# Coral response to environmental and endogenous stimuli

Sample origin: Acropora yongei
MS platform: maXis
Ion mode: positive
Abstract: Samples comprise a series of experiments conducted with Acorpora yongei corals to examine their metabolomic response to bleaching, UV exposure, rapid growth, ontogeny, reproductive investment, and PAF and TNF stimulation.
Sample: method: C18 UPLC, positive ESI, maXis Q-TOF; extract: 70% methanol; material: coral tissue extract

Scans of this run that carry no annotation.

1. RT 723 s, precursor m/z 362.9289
90.976 Th, 156
150.134 Th, 107
158.964 Th, 999
160.962 Th, 83
161.019 Th, 150
179.140 Th, 89
193.084 Th, 80
226.949 Th, 403
230.057 Th, 93
232.060 Th, 166
240.052 Th, 83
361.157 Th, 119
361.302 Th, 77
361.362 Th, 86

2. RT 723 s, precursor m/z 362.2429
90.977 Th, 285
123.080 Th, 80
151.130 Th, 121
157.099 Th, 75
158.966 Th, 225
230.060 Th, 188
232.061 Th, 113
233.070 Th, 79
240.052 Th, 138
242.054 Th, 140
246.918 Th, 55
306.262 Th, 101
360.263 Th, 61
362.242 Th, 999

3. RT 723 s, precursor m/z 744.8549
200.952 Th, 192
226.954 Th, 426
227.958 Th, 192
333.946 Th, 202
336.928 Th, 999
337.926 Th, 234
363.925 Th, 208
401.922 Th, 202
404.913 Th, 900
405.922 Th, 215
472.906 Th, 618
540.897 Th, 352
548.214 Th, 208
608.885 Th, 199

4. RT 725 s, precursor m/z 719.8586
158.967 Th, 448
200.960 Th, 160
226.952 Th, 999
227.961 Th, 141
303.083 Th, 141
310.927 Th, 399
362.926 Th, 284
378.913 Th, 326
393.299 Th, 166
404.906 Th, 164
430.917 Th, 249
455.857 Th, 148
462.872 Th, 141
520.803 Th, 141

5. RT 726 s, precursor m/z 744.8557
132.994 Th, 151
200.954 Th, 999
216.924 Th, 181
226.955 Th, 381
243.944 Th, 167
265.969 Th, 159
268.942 Th, 259
269.961 Th, 140
270.979 Th, 165
294.947 Th, 283
336.929 Th, 451
337.938 Th, 167
404.919 Th, 248
651.878 Th, 143

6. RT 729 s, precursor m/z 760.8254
200.953 Th, 277
216.922 Th, 215
226.949 Th, 999
284.912 Th, 173
294.138 Th, 130
294.943 Th, 212
336.926 Th, 511
352.895 Th, 462
352.927 Th, 251
362.926 Th, 260
420.882 Th, 347
422.887 Th, 236
430.916 Th, 221
540.887 Th, 193

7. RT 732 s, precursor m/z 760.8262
139.145 Th, 148
158.969 Th, 274
159.968 Th, 164
216.921 Th, 535
218.925 Th, 188
226.951 Th, 999
294.937 Th, 150
336.925 Th, 166
352.893 Th, 344
362.931 Th, 282
420.886 Th, 362
421.905 Th, 285
554.869 Th, 177
757.661 Th, 215

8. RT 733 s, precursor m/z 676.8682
132.989 Th, 122
191.070 Th, 133
200.952 Th, 999
226.953 Th, 295
265.964 Th, 140
270.986 Th, 138
273.170 Th, 102
304.196 Th, 91
336.927 Th, 362
337.132 Th, 93
389.346 Th, 89
393.310 Th, 100
404.912 Th, 122
472.903 Th, 98

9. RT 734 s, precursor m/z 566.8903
158.963 Th, 666
159.973 Th, 105
160.969 Th, 67
207.135 Th, 70
226.951 Th, 999
227.094 Th, 74
227.957 Th, 102
239.966 Th, 75
294.938 Th, 123
333.231 Th, 86
451.188 Th, 94
498.325 Th, 81
499.379 Th, 75
532.863 Th, 83

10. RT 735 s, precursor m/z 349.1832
135.100 Th, 96
178.006 Th, 88
216.042 Th, 108
216.921 Th, 149
230.054 Th, 111
232.063 Th, 116
235.089 Th, 121
236.097 Th, 98
241.052 Th, 159
275.208 Th, 114
300.053 Th, 156
302.198 Th, 68
347.242 Th, 83
349.184 Th, 999

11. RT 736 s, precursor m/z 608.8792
135.005 Th, 83
140.963 Th, 94
158.965 Th, 128
170.078 Th, 85
174.958 Th, 85
197.990 Th, 80
200.952 Th, 999
226.947 Th, 176
268.940 Th, 157
272.057 Th, 94
336.925 Th, 138
449.363 Th, 79
515.878 Th, 85
523.455 Th, 80

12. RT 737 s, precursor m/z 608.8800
90.982 Th, 86
129.987 Th, 63
158.960 Th, 111
174.950 Th, 102
200.949 Th, 999
226.950 Th, 115
249.108 Th, 66
265.952 Th, 59
271.997 Th, 74
282.314 Th, 64
297.280 Th, 73
393.302 Th, 63
409.227 Th, 69
543.359 Th, 59

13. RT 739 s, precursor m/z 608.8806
135.004 Th, 104
158.962 Th, 142
200.952 Th, 999
202.960 Th, 90
203.062 Th, 103
204.036 Th, 92
226.949 Th, 196
243.939 Th, 117
265.958 Th, 92
267.070 Th, 112
268.980 Th, 99
270.974 Th, 101
412.103 Th, 97
474.996 Th, 95

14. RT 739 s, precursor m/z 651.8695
158.964 Th, 420
226.950 Th, 999
239.953 Th, 134
243.943 Th, 293
270.981 Th, 139
296.985 Th, 112
311.929 Th, 112
326.899 Th, 132
336.928 Th, 114
417.315 Th, 117
518.226 Th, 119
615.390 Th, 141
648.257 Th, 119
650.361 Th, 128

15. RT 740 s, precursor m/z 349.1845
104.008 Th, 187
229.054 Th, 132
303.192 Th, 55
347.153 Th, 87
349.183 Th, 999

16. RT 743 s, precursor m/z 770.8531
158.965 Th, 271
184.071 Th, 181
226.951 Th, 999
227.959 Th, 106
271.975 Th, 117
294.935 Th, 508
362.927 Th, 659
369.206 Th, 130
383.074 Th, 103
430.917 Th, 554
462.866 Th, 96
472.905 Th, 103
495.836 Th, 101
498.894 Th, 124

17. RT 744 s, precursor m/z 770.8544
158.965 Th, 137
184.073 Th, 75
226.951 Th, 999
227.951 Th, 76
294.940 Th, 304
362.927 Th, 560
363.929 Th, 212
367.012 Th, 74
428.889 Th, 75
430.917 Th, 260
431.918 Th, 76
435.899 Th, 72
498.905 Th, 125
668.841 Th, 75

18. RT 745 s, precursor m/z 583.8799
150.129 Th, 158
158.965 Th, 502
174.935 Th, 253
221.079 Th, 149
226.955 Th, 999
227.960 Th, 149
243.939 Th, 311
247.920 Th, 155
279.211 Th, 165
362.921 Th, 189
365.157 Th, 161
383.004 Th, 152
403.129 Th, 186
425.196 Th, 189

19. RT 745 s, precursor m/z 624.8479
149.095 Th, 247
158.964 Th, 429
200.953 Th, 693
216.922 Th, 855
218.919 Th, 400
226.952 Th, 999
255.116 Th, 242
271.027 Th, 230
282.897 Th, 225
308.905 Th, 225
321.133 Th, 234
362.924 Th, 247
463.419 Th, 242
589.374 Th, 323

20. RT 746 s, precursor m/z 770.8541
158.960 Th, 119
164.010 Th, 75
184.074 Th, 102
226.950 Th, 999
227.956 Th, 128
294.939 Th, 241
302.979 Th, 79
362.925 Th, 582
430.918 Th, 285
431.927 Th, 87
498.897 Th, 152
566.881 Th, 90
641.828 Th, 76
767.443 Th, 75

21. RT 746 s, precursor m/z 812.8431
150.127 Th, 999
226.949 Th, 565
265.975 Th, 194
336.923 Th, 184
336.947 Th, 220
362.932 Th, 244
363.936 Th, 194
381.310 Th, 184
430.922 Th, 207
472.902 Th, 528
540.890 Th, 558
608.877 Th, 458
743.762 Th, 217
786.899 Th, 187

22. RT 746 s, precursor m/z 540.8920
129.983 Th, 158
135.001 Th, 218
158.964 Th, 230
176.031 Th, 146
193.194 Th, 152
200.953 Th, 999
226.955 Th, 257
268.931 Th, 125
269.966 Th, 113
270.967 Th, 116
336.924 Th, 146
406.310 Th, 134
522.767 Th, 179
527.409 Th, 122

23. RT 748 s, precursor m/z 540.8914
129.988 Th, 103
132.963 Th, 148
135.003 Th, 231
158.962 Th, 116
163.030 Th, 86
197.972 Th, 83
200.952 Th, 999
201.952 Th, 101
218.915 Th, 94
226.952 Th, 94
279.153 Th, 83
283.265 Th, 130
407.165 Th, 103
511.210 Th, 126

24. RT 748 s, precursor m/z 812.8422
136.110 Th, 128
150.128 Th, 999
151.133 Th, 172
226.953 Th, 296
333.902 Th, 128
336.924 Th, 168
362.923 Th, 137
401.922 Th, 128
404.916 Th, 168
430.927 Th, 228
472.891 Th, 298
474.940 Th, 134
608.881 Th, 323
676.860 Th, 188

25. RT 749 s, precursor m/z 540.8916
129.983 Th, 110
158.967 Th, 150
200.951 Th, 999
201.949 Th, 95
202.955 Th, 114
205.062 Th, 106
226.953 Th, 114
227.954 Th, 112
271.045 Th, 95
336.930 Th, 110
393.309 Th, 100
416.879 Th, 95
438.222 Th, 102
505.282 Th, 91

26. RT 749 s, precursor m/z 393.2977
123.081 Th, 856
149.026 Th, 777
150.127 Th, 793
159.964 Th, 777
175.038 Th, 888
181.085 Th, 840
186.983 Th, 777
252.018 Th, 888
260.235 Th, 904
304.237 Th, 952
321.209 Th, 809
322.258 Th, 999
324.273 Th, 745
346.158 Th, 809

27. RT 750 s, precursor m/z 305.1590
212.237 Th, 142
290.170 Th, 155
303.145 Th, 146
305.155 Th, 999

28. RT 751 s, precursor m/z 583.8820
158.961 Th, 435
226.951 Th, 999
242.935 Th, 300
243.940 Th, 671
294.941 Th, 224
331.218 Th, 156
378.925 Th, 169
380.927 Th, 150
394.884 Th, 187
449.330 Th, 178
464.297 Th, 147
517.467 Th, 165
581.236 Th, 156
581.294 Th, 150

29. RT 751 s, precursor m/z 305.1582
121.088 Th, 113
192.023 Th, 134
212.231 Th, 110
213.234 Th, 156
303.322 Th, 101
305.156 Th, 999

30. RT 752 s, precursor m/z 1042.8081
226.949 Th, 999
242.940 Th, 215
258.768 Th, 215
265.974 Th, 208
273.032 Th, 232
362.923 Th, 375
430.917 Th, 989
470.932 Th, 228
498.904 Th, 406
566.896 Th, 651
634.876 Th, 269
635.865 Th, 341
702.872 Th, 334
770.860 Th, 481

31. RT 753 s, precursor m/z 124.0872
106.065 Th, 737
107.074 Th, 999
108.075 Th, 431
119.071 Th, 207
120.078 Th, 248
121.086 Th, 403
122.097 Th, 186
124.089 Th, 231

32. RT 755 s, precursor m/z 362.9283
90.973 Th, 323
123.076 Th, 353
135.120 Th, 329
158.962 Th, 999
167.915 Th, 311
179.142 Th, 268
180.147 Th, 305
226.955 Th, 901
230.057 Th, 737
232.058 Th, 956
240.054 Th, 286
241.055 Th, 298
359.233 Th, 268
361.193 Th, 335

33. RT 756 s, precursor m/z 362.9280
90.976 Th, 631
155.139 Th, 411
158.963 Th, 999
179.144 Th, 282
193.025 Th, 313
226.951 Th, 907
230.062 Th, 306
232.059 Th, 356
233.115 Th, 362
242.048 Th, 319
242.072 Th, 300
263.165 Th, 288
291.230 Th, 258
361.195 Th, 294

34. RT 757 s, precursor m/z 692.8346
90.973 Th, 146
107.971 Th, 132
158.963 Th, 137
200.949 Th, 280
216.919 Th, 243
226.952 Th, 999
264.928 Th, 127
270.985 Th, 162
276.006 Th, 151
294.941 Th, 232
352.901 Th, 188
354.912 Th, 148
358.858 Th, 139
556.876 Th, 165

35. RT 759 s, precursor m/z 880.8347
198.082 Th, 170
217.107 Th, 330
218.109 Th, 166
226.954 Th, 999
294.933 Th, 157
362.919 Th, 214
430.916 Th, 292
498.898 Th, 173
511.930 Th, 210
540.892 Th, 502
608.877 Th, 163
626.841 Th, 182
744.848 Th, 292
852.844 Th, 160

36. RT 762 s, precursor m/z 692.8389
158.967 Th, 137
200.950 Th, 330
216.921 Th, 306
217.938 Th, 145
218.917 Th, 244
226.948 Th, 999
227.948 Th, 142
294.999 Th, 180
333.066 Th, 161
336.928 Th, 193
362.924 Th, 244
404.916 Th, 207
513.808 Th, 137
651.111 Th, 161

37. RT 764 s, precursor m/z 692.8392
158.964 Th, 332
200.948 Th, 484
216.922 Th, 452
218.921 Th, 250
226.948 Th, 999
294.941 Th, 319
311.122 Th, 218
331.083 Th, 183
352.898 Th, 190
362.928 Th, 297
386.266 Th, 196
391.108 Th, 183
420.898 Th, 168
500.420 Th, 171

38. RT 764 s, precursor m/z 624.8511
150.121 Th, 181
158.964 Th, 172
200.954 Th, 384
216.921 Th, 418
226.952 Th, 999
269.954 Th, 194
284.909 Th, 159
294.935 Th, 337
311.249 Th, 156
352.900 Th, 262
362.919 Th, 272
420.890 Th, 356
480.857 Th, 162
582.892 Th, 175

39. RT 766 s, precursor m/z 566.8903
132.991 Th, 71
158.964 Th, 571
159.971 Th, 57
226.951 Th, 999
227.955 Th, 94
228.957 Th, 52
237.138 Th, 58
271.112 Th, 72
294.934 Th, 159
357.165 Th, 55
362.950 Th, 53
437.283 Th, 53
507.299 Th, 67
563.401 Th, 53

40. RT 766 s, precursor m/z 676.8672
200.952 Th, 330
226.950 Th, 350
227.957 Th, 159
268.939 Th, 107
270.974 Th, 422
336.926 Th, 734
337.929 Th, 129
362.931 Th, 153
393.295 Th, 130
404.913 Th, 999
406.953 Th, 121
472.900 Th, 337
540.889 Th, 216
651.856 Th, 171

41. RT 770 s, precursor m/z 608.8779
129.987 Th, 85
132.988 Th, 86
149.011 Th, 100
200.948 Th, 999
216.922 Th, 99
226.951 Th, 168
270.978 Th, 150
307.108 Th, 104
336.927 Th, 130
336.956 Th, 109
362.922 Th, 93
379.903 Th, 95
545.261 Th, 90
552.563 Th, 83

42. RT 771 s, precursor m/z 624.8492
150.127 Th, 257
200.954 Th, 472
216.922 Th, 853
226.953 Th, 999
265.963 Th, 249
270.982 Th, 270
275.099 Th, 240
294.937 Th, 257
301.126 Th, 244
336.934 Th, 459
352.890 Th, 690
362.933 Th, 707
364.932 Th, 253
420.880 Th, 407

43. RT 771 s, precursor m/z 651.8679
79.971 Th, 192
158.964 Th, 311
174.950 Th, 185
226.950 Th, 999
240.895 Th, 198
242.930 Th, 166
243.940 Th, 556
244.028 Th, 232
291.123 Th, 258
310.935 Th, 242
362.913 Th, 166
425.265 Th, 182
430.914 Th, 223
447.147 Th, 207

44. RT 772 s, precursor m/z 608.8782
129.988 Th, 90
158.964 Th, 114
200.952 Th, 999
201.959 Th, 87
226.952 Th, 157
233.077 Th, 79
265.957 Th, 73
266.967 Th, 92
267.117 Th, 84
317.013 Th, 71
336.927 Th, 130
362.924 Th, 90
404.905 Th, 82
607.355 Th, 76

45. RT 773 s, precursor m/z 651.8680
90.979 Th, 148
174.935 Th, 119
175.957 Th, 126
178.009 Th, 117
200.953 Th, 130
218.919 Th, 117
226.951 Th, 999
243.941 Th, 307
244.949 Th, 115
294.946 Th, 216
295.014 Th, 122
310.923 Th, 183
328.944 Th, 126
379.906 Th, 115

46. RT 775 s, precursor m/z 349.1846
149.124 Th, 151
150.149 Th, 136
218.043 Th, 92
242.055 Th, 89
249.128 Th, 99
281.166 Th, 87
347.187 Th, 136
349.185 Th, 999

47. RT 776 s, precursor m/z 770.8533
158.965 Th, 114
184.073 Th, 76
200.956 Th, 168
216.921 Th, 78
226.953 Th, 999
227.955 Th, 76
239.961 Th, 78
294.940 Th, 187
362.926 Th, 328
430.918 Th, 391
431.910 Th, 109
498.906 Th, 98
500.898 Th, 76
636.889 Th, 72

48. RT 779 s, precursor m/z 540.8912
135.005 Th, 180
158.965 Th, 223
200.953 Th, 999
201.956 Th, 107
226.952 Th, 372
228.949 Th, 118
265.957 Th, 99
270.993 Th, 149
293.158 Th, 90
294.950 Th, 114
301.220 Th, 90
357.140 Th, 97
385.267 Th, 137
510.349 Th, 144

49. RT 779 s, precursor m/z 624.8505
135.005 Th, 255
158.962 Th, 523
200.952 Th, 339
208.953 Th, 208
216.924 Th, 999
218.920 Th, 342
219.098 Th, 201
226.953 Th, 734
286.151 Th, 201
294.936 Th, 523
342.903 Th, 198
484.304 Th, 228
542.871 Th, 248
554.366 Th, 201

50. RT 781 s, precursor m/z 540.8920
106.947 Th, 113
158.962 Th, 105
200.953 Th, 999
201.965 Th, 155
216.924 Th, 111
226.951 Th, 288
242.941 Th, 109
245.108 Th, 99
268.942 Th, 107
270.986 Th, 127
403.173 Th, 109
403.217 Th, 141
516.825 Th, 109
539.287 Th, 99

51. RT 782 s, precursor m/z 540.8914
129.988 Th, 83
133.992 Th, 103
135.006 Th, 87
158.966 Th, 105
162.940 Th, 95
199.002 Th, 120
200.952 Th, 999
201.953 Th, 204
207.107 Th, 97
226.946 Th, 198
355.231 Th, 99
380.822 Th, 93
509.288 Th, 132
539.287 Th, 124

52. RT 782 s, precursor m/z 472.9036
106.971 Th, 221
129.982 Th, 217
132.992 Th, 259
135.003 Th, 575
158.966 Th, 999
167.004 Th, 217
200.952 Th, 749
209.079 Th, 189
211.958 Th, 221
226.956 Th, 193
339.154 Th, 292
349.151 Th, 207
457.313 Th, 212
471.321 Th, 221

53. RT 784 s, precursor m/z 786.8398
150.128 Th, 213
200.945 Th, 348
216.927 Th, 216
223.126 Th, 248
226.955 Th, 999
243.938 Th, 396
336.930 Th, 297
379.919 Th, 670
446.905 Th, 322
447.903 Th, 245
448.938 Th, 239
460.950 Th, 206
514.884 Th, 232
731.526 Th, 274

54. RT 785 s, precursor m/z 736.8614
226.952 Th, 999
242.935 Th, 107
270.976 Th, 93
362.926 Th, 384
363.929 Th, 99
396.884 Th, 104
430.914 Th, 238
464.842 Th, 102
498.907 Th, 110
530.866 Th, 143
566.894 Th, 169
608.857 Th, 95
634.890 Th, 131
710.812 Th, 92

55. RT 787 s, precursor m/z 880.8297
216.926 Th, 168
217.101 Th, 263
226.952 Th, 999
226.980 Th, 177
242.931 Th, 183
336.924 Th, 174
362.920 Th, 290
430.927 Th, 263
472.907 Th, 588
540.882 Th, 293
608.881 Th, 582
608.980 Th, 186
676.881 Th, 269
677.871 Th, 364

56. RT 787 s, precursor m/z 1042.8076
158.963 Th, 146
226.953 Th, 999
294.940 Th, 162
362.926 Th, 763
363.927 Th, 275
430.918 Th, 624
431.331 Th, 146
498.903 Th, 390
566.889 Th, 709
624.124 Th, 159
634.877 Th, 241
702.849 Th, 272
770.860 Th, 259
894.912 Th, 157

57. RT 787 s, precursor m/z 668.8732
158.965 Th, 624
200.950 Th, 207
226.951 Th, 999
227.954 Th, 229
294.941 Th, 441
336.926 Th, 266
362.930 Th, 475
394.878 Th, 361
396.881 Th, 234
430.912 Th, 585
498.901 Th, 402
566.889 Th, 190
634.882 Th, 195
650.880 Th, 192

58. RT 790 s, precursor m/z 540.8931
158.962 Th, 59
158.990 Th, 64
172.096 Th, 83
174.951 Th, 69
184.955 Th, 90
200.951 Th, 999
226.948 Th, 164
294.863 Th, 61
310.931 Th, 63
334.841 Th, 63
351.164 Th, 60
363.173 Th, 62
378.917 Th, 117
539.280 Th, 62

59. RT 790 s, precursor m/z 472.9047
132.968 Th, 133
158.965 Th, 304
174.949 Th, 218
200.952 Th, 999
201.955 Th, 163
226.954 Th, 234
242.959 Th, 144
252.019 Th, 123
256.892 Th, 133
277.145 Th, 146
355.166 Th, 181
386.829 Th, 144
405.340 Th, 144
407.286 Th, 165

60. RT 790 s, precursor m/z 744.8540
158.958 Th, 134
200.952 Th, 806
201.956 Th, 142
226.951 Th, 428
336.926 Th, 999
404.911 Th, 374
430.915 Th, 114
472.906 Th, 156
475.842 Th, 118
492.831 Th, 128
504.867 Th, 120
540.877 Th, 193
542.826 Th, 110
578.828 Th, 116

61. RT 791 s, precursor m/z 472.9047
128.073 Th, 240
158.964 Th, 370
174.955 Th, 347
198.929 Th, 282
200.951 Th, 999
236.925 Th, 245
256.908 Th, 250
288.883 Th, 208
322.889 Th, 199
335.126 Th, 264
389.963 Th, 227
401.160 Th, 240
439.174 Th, 240
471.323 Th, 476

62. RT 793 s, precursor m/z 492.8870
90.980 Th, 185
220.936 Th, 999
221.936 Th, 205
239.081 Th, 149
242.956 Th, 149
247.922 Th, 152
288.919 Th, 349
291.924 Th, 158
317.238 Th, 149
354.881 Th, 173
354.915 Th, 161
393.144 Th, 149
441.846 Th, 173
447.225 Th, 149

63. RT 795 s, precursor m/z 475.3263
158.962 Th, 143
190.910 Th, 180
194.943 Th, 130
200.949 Th, 133
201.115 Th, 143
214.923 Th, 174
224.906 Th, 164
234.890 Th, 140
280.111 Th, 172
328.866 Th, 138
333.201 Th, 127
357.882 Th, 156
406.719 Th, 135
475.325 Th, 999
